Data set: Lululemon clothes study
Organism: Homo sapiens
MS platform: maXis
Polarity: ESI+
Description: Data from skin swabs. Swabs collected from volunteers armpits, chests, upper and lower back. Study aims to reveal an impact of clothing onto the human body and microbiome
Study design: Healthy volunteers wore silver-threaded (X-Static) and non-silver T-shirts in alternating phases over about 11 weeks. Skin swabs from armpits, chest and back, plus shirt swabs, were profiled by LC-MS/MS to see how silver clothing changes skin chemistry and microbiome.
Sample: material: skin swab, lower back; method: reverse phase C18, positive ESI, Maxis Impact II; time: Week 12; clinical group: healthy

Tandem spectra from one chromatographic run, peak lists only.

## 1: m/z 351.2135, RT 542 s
Ion m/z;int
87.044;18
251.175;8
263.124;23
308.219;19
349.172;14
349.203;23
351.214;100

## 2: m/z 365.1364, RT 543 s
Ion m/z;int
115.076;9
117.089;8
201.118;11
277.177;7
348.795;2
362.931;8
363.212;7
363.246;6
365.134;100

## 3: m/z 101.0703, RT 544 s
Ion m/z;int
99.437;5
101.071;100

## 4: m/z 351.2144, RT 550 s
Ion m/z;int
91.053;15
101.058;39
219.134;16
231.192;16
283.162;24
322.972;15
333.198;15
349.200;50
351.216;100

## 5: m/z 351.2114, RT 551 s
Ion m/z;int
181.065;25
183.116;20
188.152;21
289.020;24
333.196;25
333.304;22
349.151;18
349.203;33
349.344;15
351.215;100

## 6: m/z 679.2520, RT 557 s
Ion m/z;int
115.118;24
117.096;22
159.139;21
173.155;36
174.162;19
175.132;30
185.134;20
233.172;31
235.186;19
242.291;18
291.231;18
292.214;18
296.293;20
337.102;71
338.113;45
340.757;19
347.299;19
365.137;100
365.205;20
366.138;29
447.301;24
463.342;23
465.351;24
492.544;21
518.975;19
660.670;21
676.442;29
676.499;19

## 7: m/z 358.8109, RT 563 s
Ion m/z;int
80.949;21
97.101;23
101.060;18
105.032;13
145.100;15
161.094;19
163.077;100
189.086;19
190.906;15
191.101;12
208.916;19
233.074;16
243.153;21
255.157;16
259.203;13
296.192;17
303.156;12
307.184;23
311.222;20
323.242;19
356.988;15
357.182;23
357.219;64

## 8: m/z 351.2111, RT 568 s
Ion m/z;int
117.089;13
151.093;13
154.104;13
196.131;20
203.021;14
259.095;16
309.185;12
332.140;11
333.310;9
334.300;8
335.232;14
348.223;6
349.060;18
349.137;14
349.196;51
351.211;100

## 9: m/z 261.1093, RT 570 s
Ion m/z;int
97.062;14
169.093;20
206.114;12
207.140;15
210.885;18
227.164;14
228.895;11
231.060;16
245.139;13
259.047;5
261.112;100

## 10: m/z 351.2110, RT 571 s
Ion m/z;int
195.103;17
210.096;13
234.122;19
251.127;16
291.200;14
302.848;24
333.226;14
333.306;13
336.225;13
347.945;8
349.200;11
349.235;8
351.215;100

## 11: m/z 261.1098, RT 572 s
Ion m/z;int
105.036;12
123.077;8
127.113;12
135.079;17
143.104;14
164.109;9
191.140;11
207.133;7
215.894;10
221.128;14
226.152;10
227.165;11
245.950;16
259.133;10
259.281;13
261.109;100

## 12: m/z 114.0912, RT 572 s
Ion m/z;int
107.448;30
114.092;100

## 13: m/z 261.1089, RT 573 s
Ion m/z;int
203.089;7
219.128;8
227.162;10
234.899;9
245.154;6
254.903;6
261.110;100

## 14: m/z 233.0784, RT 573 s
Ion m/z;int
109.027;23
151.147;23
167.187;30
192.116;19
208.914;15
215.137;30
233.079;100

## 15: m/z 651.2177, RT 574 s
Ion m/z;int
81.033;8
89.061;9
115.113;7
116.087;8
135.107;7
181.086;7
231.178;6
234.164;7
290.154;10
315.156;8
330.020;7
335.221;6
337.032;6
337.104;100
337.881;9
338.035;7
338.108;30
365.201;7
380.244;8
503.311;7
514.822;6
545.391;7
561.358;7
622.434;10
629.101;8
646.942;8
648.772;9
649.634;8

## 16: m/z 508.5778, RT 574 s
Ion m/z;int
142.935;19
183.211;19
222.965;26
223.093;19
231.066;12
267.161;45
270.311;19
284.278;22
285.865;15
289.785;14
295.155;19
365.159;15
408.783;20
465.784;8
489.798;12
505.333;16
506.331;19
506.524;18
506.558;18
507.035;19
508.578;100

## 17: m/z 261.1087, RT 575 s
Ion m/z;int
90.975;15
184.103;8
189.097;6
207.127;15
225.153;12
227.165;9
227.186;6
243.160;12
261.110;100

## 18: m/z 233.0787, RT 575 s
Ion m/z;int
124.116;22
163.100;25
233.078;100

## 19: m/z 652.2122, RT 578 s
Ion m/z;int
117.092;8
135.005;9
157.125;8
159.136;8
234.186;7
261.107;7
264.269;10
264.845;9
317.128;7
325.898;9
337.105;100
338.110;26
339.103;9
341.007;7
352.267;7
365.132;7
409.786;10
416.270;9
526.679;8
545.872;9
553.309;12
608.055;7
648.421;8
648.741;7
648.780;9
649.119;10
649.464;10
650.000;8

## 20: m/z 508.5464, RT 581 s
Ion m/z;int
80.947;5
142.928;10
148.969;7
182.154;7
221.072;8
232.197;7
241.136;8
255.259;6
256.265;20
258.273;9
261.109;8
267.156;11
268.155;9
282.276;9
283.268;10
284.291;8
287.170;10
309.823;9
326.337;9
383.416;7
427.802;9
464.917;7
470.943;7
486.990;6
506.327;6
506.555;11
506.595;6
508.546;100

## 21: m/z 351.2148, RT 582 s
Ion m/z;int
198.108;15
205.160;11
255.119;17
272.750;27
282.920;16
283.151;13
323.727;18
333.299;31
345.068;15
347.848;12
349.157;9
349.197;32
349.246;11
351.213;100

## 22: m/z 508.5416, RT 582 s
Ion m/z;int
142.938;14
166.084;6
225.231;7
249.140;8
251.121;8
253.271;8
255.262;6
256.301;6
257.258;6
259.092;7
267.159;7
281.288;6
284.292;17
285.344;5
287.177;8
290.792;7
312.313;5
372.975;5
381.220;7
436.446;7
465.784;5
469.385;6
477.326;5
487.113;6
492.530;6
506.179;10
506.349;6
508.547;100

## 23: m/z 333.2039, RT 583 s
Ion m/z;int
148.974;14
149.039;15
149.064;30
150.047;33
151.071;18
157.003;25
207.136;30
257.041;16
301.159;18
308.691;9
314.206;22
315.114;25
331.210;44
333.203;100

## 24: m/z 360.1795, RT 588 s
Ion m/z;int
105.022;18
105.036;45
135.084;17
154.085;27
163.074;100
177.126;12
179.106;19
184.054;12
192.901;15
192.926;27
200.224;4
216.925;18
279.194;14
298.194;19
301.011;15
313.193;17
326.240;21
343.147;14
358.213;12

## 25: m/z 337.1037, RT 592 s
Ion m/z;int
127.073;3
132.922;4
219.104;3
225.105;2
268.161;4
319.274;3
335.179;13
335.206;8
337.105;100

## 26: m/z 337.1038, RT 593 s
Ion m/z;int
111.058;3
209.095;4
210.763;3
227.012;4
233.123;3
255.129;3
266.072;2
269.069;4
291.118;3
319.295;3
335.187;8
335.216;3
335.254;5
337.105;100

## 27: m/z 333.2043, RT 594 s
Ion m/z;int
107.967;19
120.987;18
125.098;19
149.059;25
149.102;25
150.054;19
159.916;22
162.064;27
162.894;27
165.925;18
249.152;21
265.143;13
267.156;28
268.168;25
316.026;22
316.118;18
331.208;38
333.207;100

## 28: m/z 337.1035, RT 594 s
Ion m/z;int
140.061;2
170.962;2
173.156;3
221.072;2
223.114;3
238.029;1
269.134;2
276.929;2
281.261;2
292.861;2
317.206;3
318.883;1
320.225;2
334.911;1
335.178;3
335.221;3
337.105;100

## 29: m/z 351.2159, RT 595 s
Ion m/z;int
115.105;13
221.149;22
291.196;18
305.154;14
333.204;12
349.202;32
351.214;100

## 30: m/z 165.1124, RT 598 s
Ion m/z;int
94.945;12
112.050;18
118.943;14
122.070;19
124.087;36
125.084;24
147.093;17
148.086;29
165.111;100

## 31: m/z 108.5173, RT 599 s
Ion m/z;int
74.932;20
87.001;22
87.944;32
89.014;38
90.952;30
96.006;25
97.012;32
97.939;15
98.013;100
101.014;36

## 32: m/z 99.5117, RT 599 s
Ion m/z;int
78.995;61
79.017;100
82.013;49
83.998;45
88.003;53
89.002;97
94.937;42
97.011;74
97.029;52
97.955;47
98.010;55
